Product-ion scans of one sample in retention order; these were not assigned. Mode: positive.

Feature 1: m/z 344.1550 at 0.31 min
 mass/charge       Height
    185.0923        0.107
    186.1002        0.302
    187.0846        0.073
    195.0748        0.066
    197.0926        0.117
    199.1069        0.136
    200.1156        0.417
    209.0911        0.089
    227.1030        0.166
    230.0867        0.075
    231.0741        0.076
    241.0821        0.088
    243.0977        0.142
    244.1061        0.150
    244.1416        0.189
    270.1197        0.080
    283.0906        0.068
    287.0871        0.116
    288.0957        0.090
    288.1301        0.149
    303.1186        1.000
    332.1219        0.085

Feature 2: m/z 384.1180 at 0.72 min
 mass/charge       Height
    136.0610        0.130
    162.0780        0.155
    188.0574        0.124
    192.0533        0.119
    206.0658        0.110
    234.0613        0.211
    252.0728        1.000
    253.0777        0.052
    254.0803        0.042
    331.2210        0.048

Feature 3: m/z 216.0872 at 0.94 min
 mass/charge       Height
    130.0401        0.148
    132.0541        0.046
    158.0563        0.044
    160.0492        0.141
    171.0671        0.059
    184.0598        0.066
    199.0619        0.053
    201.0638        0.145
    203.0545        0.051
    204.0912        0.101
    216.0868        1.000

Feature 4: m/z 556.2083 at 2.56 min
 mass/charge       Height
    154.1366        0.049
    184.0903        0.666
    185.0967        0.193
    186.1067        0.080
    285.0814        0.056
    287.0952        0.083
    288.1037        0.077
    331.0884        0.047
    364.1840        0.055
    376.1235        0.065
    391.1092        0.136
    409.2111        0.052
    435.1336        0.845
    436.1432        0.123
    437.1349        0.080
    512.2175        1.000
    513.2189        0.334
    514.2242        0.074

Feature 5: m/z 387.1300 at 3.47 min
 mass/charge       Height
    271.0961        0.031
    281.1021        0.030
    283.1021        0.028
    285.0966        0.110
    299.1141        0.028
    309.0900        0.035
    310.1081        0.044
    311.0790        0.094
    312.0931        0.029
    313.0938        1.000
    314.0971        0.144
    327.1075        0.103
    328.1175        0.506
    329.1153        0.081
    357.0765        0.030
    372.1072        0.424
    373.1125        0.068
    387.1317        0.264

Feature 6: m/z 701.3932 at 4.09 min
 mass/charge       Height
    644.0117        0.178
    701.3941        1.000

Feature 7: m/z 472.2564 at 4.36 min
 mass/charge       Height
    144.0762        0.067
    277.0993        0.053
    469.2461        0.109
    469.7488        0.109
    472.2589        1.000

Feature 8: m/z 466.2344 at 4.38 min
 mass/charge       Height
    212.1300        0.039
    271.1413        0.061
    285.1591        0.197
    286.1650        0.043
    343.1643        0.136
    344.1122        0.052
    344.1737        1.000
    345.1768        0.222
    346.1822        0.054
    385.0441        0.050
    466.2297        0.069

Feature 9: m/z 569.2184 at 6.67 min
 mass/charge       Height
    154.9409        0.033
    210.9698        0.037
    228.9766        0.050
    246.9854        0.036
    341.1735        0.154
    342.1660        0.038
    344.0746        0.067
    477.1076        0.039
    477.1732        1.000
    477.6758        0.078
    478.1771        0.215
    479.1797        0.061
    495.1811        0.329
    496.1850        0.100
    569.2213        0.045

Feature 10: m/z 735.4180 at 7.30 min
 mass/charge       Height
    127.0358        0.030
    173.0783        0.035
    184.0732        0.111
    199.0569        0.035
    239.2395        0.049
    243.0819        0.036
    311.2599        0.027
    313.2732        1.000
    314.2781        0.202
    315.2753        0.044
    317.1260        0.139
    411.3072        0.158
    412.3131        0.050
    555.3527        0.072
    577.2341        0.044
    595.2560        0.036
    693.2810        0.147
    694.2831        0.038

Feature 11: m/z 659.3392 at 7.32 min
 mass/charge       Height
     99.0460        0.044
    313.2714        0.231
    314.2769        0.256
    357.1130        0.122
    411.3180        0.093
    412.3130        0.101
    540.2885        0.040
    543.2935        0.205
    659.3405        1.000

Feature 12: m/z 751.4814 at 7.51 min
 mass/charge       Height
    184.0751        0.016
    227.2017        0.033
    228.2036        0.020
    751.4825        1.000

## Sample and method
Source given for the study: food metagenome
Acquired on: maXis
Run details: method: C18 reverse phase UHPLC, ESI positive, Bruker maXis impact HD; setting: solid material, frozen; material: Seaweed_cooked_NS_as_to_fat_added_in_cooking; extract: ethanol-water (19:1); food category: food_source_NOS
Title: GFOP - Food - Beverage - Data set 1
